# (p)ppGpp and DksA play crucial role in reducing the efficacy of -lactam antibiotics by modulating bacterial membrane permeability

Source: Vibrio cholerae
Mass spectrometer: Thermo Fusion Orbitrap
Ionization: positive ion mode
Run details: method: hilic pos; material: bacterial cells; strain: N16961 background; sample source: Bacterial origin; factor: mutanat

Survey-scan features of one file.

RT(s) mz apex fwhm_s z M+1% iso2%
50 668.0743 1.2e5 7 1 48 -
52 492.3240 1.1e6 7 1 30 5
52 603.4035 4.6e5 5 1 36 -
52 533.3503 3.3e5 5 - - -
52 475.2973 3.2e5 7 1 31 -
52 343.0743 2.8e5 5 - - -
52 591.4034 2.1e5 5 1 33 -
52 417.1263 1.9e5 5 - - -
52 513.2532 1.3e5 5 - - -
52 520.3551 1.2e5 5 - - -
54 504.3240 3.1e6 7 1 30 5
54 545.3505 1.0e6 7 1 31 -
54 532.3548 3.9e5 7 - - -
54 416.2678 3.7e5 7 1 18 -
54 336.3109 3.6e5 7 1 19 -
54 525.2528 3.3e5 7 1 29 -
54 487.2972 1.8e5 7 1 31 -
54 488.3253 1.7e5 7 1 21 -
54 403.1107 1.7e5 7 1 19 -
54 444.2991 1.4e5 7 - - -
54 437.1971 1.2e5 5 - - -
54 364.3422 1.1e5 7 1 22 -
54 389.0949 9.3e4 7 - - -
56 460.2940 3.9e5 7 1 19 -
56 380.3371 2.0e5 7 1 23 -
56 424.3634 1.5e5 7 1 24 -
56 481.2233 1.5e5 7 1 23 -
56 468.3896 1.4e5 7 - - -
56 548.3465 8.7e4 7 - - -
58 738.5281 7.1e6 9 1 41 10
58 736.5127 3.9e6 9 1 43 -
58 764.5438 3.6e6 7 1 46 9
58 549.4881 2.1e6 9 1 40 8
58 547.4722 1.1e6 9 1 39 -
58 759.4574 9.4e5 9 1 40 10
58 575.5035 9.0e5 7 1 39 6
58 721.5017 7.0e5 7 1 43 10
58 757.4418 5.4e5 9 1 40 -
58 785.4727 5.4e5 7 1 43 6
58 719.4858 3.7e5 7 - - -
58 747.5163 3.1e5 7 1 43 -
58 712.5133 2.3e5 7 1 44 -
58 792.5749 1.8e5 7 1 44 -
58 523.4724 1.1e5 9 - - -
58 771.4802 9.0e4 9 1 40 -
59 710.4968 7.8e5 9 1 69 -
59 698.4991 4.5e5 5 - - -
59 521.4566 2.8e5 7 1 37 -
59 934.6403 2.8e5 7 1 59 -
59 731.4263 1.2e5 7 1 37 -
59 708.4814 9.8e4 7 - - -
59 693.4703 9.1e4 7 - - -
61 670.4680 2.0e6 5 1 44 -
61 315.2531 1.2e6 5 1 19 -
61 716.4009 3.9e5 7 - - -
61 332.2796 3.7e5 5 - - -
61 531.2742 3.0e5 5 1 31 -
61 568.3874 2.7e5 11 - - -
63 502.3163 1.5e6 7 1 31 -
63 485.2896 4.4e5 5 1 31 -
63 512.5037 4.3e5 7 - - -
63 540.5350 2.8e5 7 - - -
63 550.4467 1.6e5 7 - - -
63 392.2548 1.6e5 7 - - -
63 484.4726 1.3e5 5 - - -
65 393.2862 6.4e7 7 1 22 3
65 376.2597 1.2e7 7 1 23 2
65 414.2156 6.4e6 9 - - -
65 768.5377 3.9e6 7 1 45 11
65 434.3124 1.8e6 9 1 23 2
65 789.4672 1.7e6 9 1 46 -
65 398.2413 6.8e5 7 1 22 -
65 421.3173 4.5e5 9 1 23 -
65 452.3942 2.2e5 7 1 21 -
65 496.4205 2.0e5 11 1 34 -
65 752.5149 2.0e5 7 1 28 -
65 438.3792 1.9e5 5 - - -
65 773.4937 1.6e5 7 - - -
65 380.3372 1.5e5 7 - - -
65 408.3681 1.5e5 7 - - -
65 449.3490 1.3e5 9 - - -
65 394.3523 1.2e5 7 - - -
65 427.2466 1.2e5 7 - - -
65 409.2810 1.1e5 7 - - -
65 391.2222 1.1e5 9 - - -
66 432.2382 1.3e8 9 1 27 4
66 415.2119 7.8e7 9 1 26 4
66 453.1675 2.1e7 9 1 27 7
66 846.4420 1.8e7 7 1 54 15
66 867.3709 5.1e6 9 1 53 16
66 119.0856 2.5e6 9 1 8 -
66 281.1384 2.1e6 9 1 15 -
66 397.2010 1.0e6 7 1 25 -
66 295.1177 1.0e6 9 1 16 -
66 828.4196 9.6e5 7 1 52 -
66 437.1933 9.4e5 7 1 25 4
66 135.0805 7.6e5 9 1 9 -
66 512.4155 3.1e5 7 1 34 -
66 468.3898 2.9e5 7 1 19 -
66 540.4467 2.7e5 7 1 21 -
66 556.4420 2.6e5 11 1 31 -
66 482.4048 2.2e5 7 - - -
66 526.4313 2.1e5 7 - - -
66 434.6362 2.1e5 5 - - -
66 570.4575 2.0e5 7 - - -
66 584.4730 2.0e5 7 - - -
66 614.4836 1.9e5 7 - - -
66 424.3639 1.8e5 7 1 24 -
66 851.3980 1.7e5 5 - - -
66 446.2535 1.5e5 7 - - -
66 628.4992 1.4e5 7 - - -
66 107.0856 1.3e5 9 - - -
66 372.3475 1.3e5 7 - - -
66 489.3186 1.2e5 7 - - -
66 672.5257 1.2e5 5 - - -
66 533.3452 1.1e5 11 - - -
66 105.8984 1.0e5 7 - - -
66 516.2956 1.0e5 7 - - -
66 517.3498 1.0e5 5 - - -
66 561.3767 1.0e5 5 - - -
66 445.2933 9.5e4 5 - - -
66 432.7661 9.4e4 7 - - -
66 127.0391 8.9e4 7 - - -
66 279.1227 8.3e4 9 - - -
66 300.2898 8.3e4 9 - - -
68 600.4678 2.3e5 7 1 30 -
68 422.3481 1.8e5 7 - - -
68 644.4942 1.8e5 7 - - -
68 344.3161 1.7e5 7 - - -
68 688.5207 1.4e5 7 - - -
68 658.5098 1.4e5 7 - - -
68 621.3974 1.1e5 5 - - -
68 732.5467 1.1e5 5 - - -
68 277.1072 1.0e5 7 - - -
68 593.4424 9.5e4 5 2 81 -
68 702.5357 9.3e4 7 - - -
70 272.2584 4.3e5 7 1 16 -
70 238.0993 2.1e5 5 - - -
70 488.3008 1.8e5 9 1 26 -
70 244.2272 1.8e5 7 - - -
70 339.2895 1.1e5 9 - - -
70 316.2847 1.0e5 7 - - -
72 473.2647 6.0e6 12 1 28 5
72 460.2693 1.7e6 10 1 26 4
72 511.3029 4.6e5 9 1 25 -
72 311.2581 4.0e5 7 1 20 -
72 493.2924 3.8e5 7 1 27 -
72 313.2737 1.7e5 9 1 22 -
72 549.2587 1.3e5 5 - - -
72 475.2819 1.2e5 7 - - -
72 506.2747 1.1e5 7 - - -
72 448.2331 8.6e4 9 - - -
73 485.2874 1.2e6 7 1 23 -
73 467.2769 8.6e5 7 1 24 -
73 483.2717 5.1e5 7 1 24 -
73 465.2612 3.1e5 7 1 24 -
73 449.2663 2.7e5 7 1 26 -
73 521.2276 1.5e5 7 - - -
73 447.2506 9.6e4 7 1 30 -
75 316.2119 6.7e5 7 1 17 -
75 112.8958 1.5e5 7 - - -
75 501.3533 1.5e5 7 - - -
75 845.5287 1.0e5 7 - - -
75 345.1310 8.9e4 7 - - -
77 332.2796 1.3e5 7 - - -
79 688.4912 4.4e6 5 1 40 -
79 690.5069 4.0e6 7 1 40 9
79 716.5225 2.7e6 7 1 44 8
79 351.2490 5.0e5 5 - - -
79 726.4469 2.9e5 5 1 39 -
79 344.3159 2.3e5 5 - - -
80 290.2690 9.6e6 7 1 17 -
80 662.4755 1.2e6 7 1 37 -
80 485.3585 9.1e5 7 1 32 -
80 243.1829 8.2e5 7 2 27 -
80 371.3269 3.4e5 5 1 15 -
80 660.4598 3.2e5 7 1 35 -
80 521.3352 2.7e5 7 1 26 22
80 288.2897 2.6e5 7 1 15 -
80 399.3582 2.2e5 5 - - -
80 311.2581 2.1e5 7 - - -
80 334.2951 2.0e5 5 - - -
80 436.2823 1.9e5 7 - - -
80 272.2586 1.6e5 7 - - -
80 758.4965 1.6e5 7 1 45 -
80 634.4440 1.4e5 7 - - -
80 424.2459 1.2e5 5 - - -
80 260.2585 1.1e5 7 - - -
80 443.2328 9.8e4 5 - - -
80 300.2897 9.1e4 7 - - -
82 274.2742 5.5e7 7 1 17 1
82 302.3055 2.4e7 7 1 20 106
82 454.2930 1.4e7 7 1 24 3
82 452.2774 1.2e7 7 1 22 -
82 480.3087 1.1e7 7 1 25 3
82 318.3004 9.3e6 7 1 18 2
82 330.3368 7.6e6 7 1 21 69
82 246.2429 5.3e6 7 1 14 1
82 346.3316 3.3e6 7 1 22 -
82 374.3629 2.2e6 7 1 23 -
